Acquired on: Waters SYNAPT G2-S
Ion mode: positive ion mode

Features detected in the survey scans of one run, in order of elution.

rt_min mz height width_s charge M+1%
13.81 277.891 1.8e2 28 - -
13.87 196.912 1.1e3 59 - -
13.87 307.858 8.3e2 44 - -
13.87 177.901 3.4e2 48 - -
13.87 211.932 3.3e2 23 - -
13.87 185.926 3.0e2 28 - -
13.87 348.886 2.8e2 31 - -
13.87 135.946 2.5e2 28 - -
13.87 251.906 2.0e2 24 - -
13.95 150.914 4.7e2 75 - -
13.95 290.856 3.1e2 23 - -
13.95 189.945 3.0e2 28 - -
13.95 104.009 2.9e2 47 - -
13.95 375.847 2.5e2 23 - -
14.00 177.968 2.9e2 36 - -
14.00 157.962 2.9e2 36 - -
14.00 182.963 2.3e2 28 - -
14.00 297.875 1.8e2 50 - -
14.06 210.931 7.5e2 28 - -
14.06 131.962 4.2e2 28 - -
14.06 168.917 3.3e2 43 - -
14.06 313.881 2.3e2 58 - -
14.06 193.938 2.3e2 23 - -
14.06 211.937 1.8e2 24 - -
14.06 369.833 1.6e2 28 - -
14.14 216.932 2.5e2 44 - -
14.19 218.869 3.9e2 19 - -
14.19 173.983 3.5e2 51 - -
14.19 261.917 2.5e2 32 - -
14.19 142.930 2.0e2 36 - -
14.19 220.924 1.8e2 28 - -
14.19 310.940 1.4e2 21 - -
14.19 190.953 1.3e2 23 - -
14.27 251.902 2.7e2 28 - -
14.27 153.065 2.2e2 40 - -
14.27 251.873 1.6e2 28 - -
14.27 217.891 1.5e2 24 - -
14.33 413.267 7.4e2 31 - -
14.33 160.096 1.3e2 32 - -
14.40 287.917 3.8e2 44 - -
14.40 246.891 2.2e2 31 - -
14.40 207.984 2.2e2 42 - -
14.40 110.978 1.7e2 28 - -
14.40 337.860 1.5e2 23 - -
14.40 347.820 1.3e2 31 - -
14.40 407.820 9.1e1 24 - -
14.46 321.887 1.8e2 19 - -
14.46 202.962 1.3e2 24 - -
14.46 212.937 1.2e2 19 - -
14.52 170.979 1.8e2 19 - -
14.65 270.910 4.5e2 16 - -
14.65 177.966 1.4e2 55 - -
